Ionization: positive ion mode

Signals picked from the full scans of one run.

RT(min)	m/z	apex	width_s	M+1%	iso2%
3.49	145.940	8.1e0	6	-	-
3.50	201.013	1.8e1	4	-	-
3.51	130.968	2.7e1	9	-	-
3.51	110.020	1.3e1	6	-	-
3.53	158.008	2.4e1	9	-	-
3.53	111.021	2.1e1	10	-	-
3.53	115.962	1.2e1	3	-	-
3.53	128.955	3.3e1	6	-	-
3.54	334.037	4.0e1	3	-	-
3.54	702.205	1.6e1	2	-	-
3.55	130.970	2.9e1	17	-	-
3.55	100.513	8.7e0	3	-	-
3.55	130.161	5.1e0	3	-	-
3.56	127.073	1.9e1	3	-	-
3.57	139.961	5.1e0	4	-	-
3.59	589.673	7.5e0	3	-	-
3.60	128.951	2.5e1	5	-	-
3.60	114.973	1.0e1	7	-	-
3.61	142.964	1.0e1	7	-	-
3.62	579.124	4.3e1	4	-	-
3.62	436.177	2.8e1	7	-	-
3.62	145.934	1.4e1	5	-	-
3.62	100.508	1.0e1	6	-	-
3.64	186.958	2.7e1	9	-	-
3.65	111.019	2.3e1	15	-	-
3.66	727.216	1.8e1	4	-	-
3.66	201.012	1.3e1	6	-	-
3.67	185.990	8.5e0	4	-	-
3.69	147.048	1.4e1	4	-	-
3.70	128.955	3.0e1	18	-	-
3.70	100.512	6.1e0	3	-	-
3.72	102.092	2.6e1	20	-	-
3.72	110.018	1.7e1	7	-	-
3.73	437.202	1.5e1	4	-	-
3.73	438.226	8.1e0	4	-	-
3.74	102.015	1.4e1	5	-	-
3.74	420.257	1.3e1	3	-	-
3.74	112.020	1.1e1	6	-	-
3.74	171.154	7.1e0	6	-	-
3.76	159.976	8.1e0	4	-	-
